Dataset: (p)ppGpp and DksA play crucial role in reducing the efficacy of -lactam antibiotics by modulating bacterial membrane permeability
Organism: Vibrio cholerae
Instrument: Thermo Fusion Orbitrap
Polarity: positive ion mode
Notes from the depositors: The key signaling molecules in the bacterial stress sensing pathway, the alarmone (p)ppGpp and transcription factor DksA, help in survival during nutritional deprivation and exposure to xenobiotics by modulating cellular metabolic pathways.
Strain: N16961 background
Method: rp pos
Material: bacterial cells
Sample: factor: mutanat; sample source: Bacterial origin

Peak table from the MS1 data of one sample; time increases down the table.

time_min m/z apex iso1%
10.32 766.5596 2.7e4 57
10.32 539.2616 2.5e4 -
10.32 772.5192 2.0e4 -
10.32 499.2689 1.8e4 -
10.32 289.2162 1.6e4 -
10.32 513.3187 1.4e4 -
10.32 797.5308 1.4e4 -
10.32 510.3452 1.4e4 76
10.32 747.5727 1.3e4 -
10.32 370.3317 1.3e4 -
10.32 665.5325 1.0e4 -
10.35 228.1958 4.1e4 -
10.35 749.5338 3.2e4 -
10.35 417.1394 2.7e4 -
10.35 507.8677 2.6e4 58
10.35 279.1930 2.2e4 -
10.35 313.2348 1.6e4 -
10.35 775.5485 1.6e4 -
10.35 253.2160 1.5e4 -
10.35 214.2165 1.1e4 -
10.35 130.1591 8.5e3 -
10.38 569.5142 3.1e4 -
10.38 357.2612 2.4e4 -
10.38 401.1670 2.4e4 -
10.38 445.3139 2.1e4 -
10.38 401.2875 2.0e4 -
10.38 488.3322 1.7e4 -
10.38 440.3584 1.6e4 -
10.38 295.2253 1.3e4 -
10.38 730.4754 1.2e4 -
10.38 94.0652 1.1e4 -
10.38 74.0602 9.9e3 -
10.38 674.4838 9.4e3 -
10.38 573.4880 8.6e3 -
10.41 475.2971 2.9e4 -
10.41 485.8541 2.3e4 -
10.41 603.5347 2.0e4 -
10.41 489.3401 2.0e4 -
10.41 484.3846 2.0e4 -
10.41 572.4370 2.0e4 -
10.41 616.4631 1.9e4 -
10.41 760.4513 1.9e4 -
10.41 528.4106 1.8e4 -
10.41 533.3661 1.6e4 -
10.41 314.2771 1.5e4 -
10.41 647.4648 1.2e4 -
10.41 267.0327 1.2e4 -
10.41 798.5332 1.0e4 -
10.41 733.4321 9.7e3 -
10.41 269.2084 7.6e3 -
10.44 221.1900 4.1e4 -
10.44 578.5228 2.8e4 -
10.44 395.2404 2.8e4 -
10.44 523.6563 2.1e4 -
10.44 390.2850 1.8e4 -
10.44 640.6244 1.3e4 -
10.44 724.5101 9.6e3 -
10.44 403.1277 9.0e3 -
10.47 312.3625 3.3e4 -
10.47 463.8412 1.5e4 -
10.47 444.4050 1.4e4 -
10.47 589.5190 1.4e4 -
10.47 316.3092 1.2e4 -
10.47 553.5100 1.2e4 -
10.47 354.3732 1.0e4 -
10.47 339.2893 9.2e3 -
10.47 801.4365 8.5e3 -
10.47 120.0198 8.1e3 -
10.50 759.4477 3.8e4 -
10.50 449.3602 2.9e4 36
10.50 651.5668 1.5e4 -
10.50 785.4637 1.5e4 -
10.50 699.5947 1.2e4 -
10.50 570.5175 1.1e4 -
10.50 722.1670 8.8e3 -
10.50 194.1176 8.2e3 -
10.50 511.3032 7.7e3 -
10.50 223.0637 7.2e3 -
10.53 328.3210 3.0e4 -
10.53 517.4209 2.3e4 -
10.53 513.6433 2.0e4 -
10.53 724.9765 1.6e4 -
10.53 263.2370 1.4e4 -
10.53 471.4157 1.4e4 -
10.53 414.4305 1.3e4 -
10.53 391.2246 9.6e3 -
10.56 429.4051 4.1e4 -
10.56 767.6869 3.0e4 -
10.56 357.2433 2.9e4 -
10.56 286.3105 2.5e4 -
10.56 734.4704 1.7e4 -
10.56 234.0972 8.1e3 -
10.56 732.5175 7.9e3 -
10.59 307.2243 3.4e4 -
10.59 319.2242 3.3e4 -
10.59 287.2007 2.5e4 -
10.59 577.5096 1.7e4 -
10.59 442.3011 8.0e3 -
10.62 447.3467 4.0e4 26
10.62 744.5538 3.9e4 53
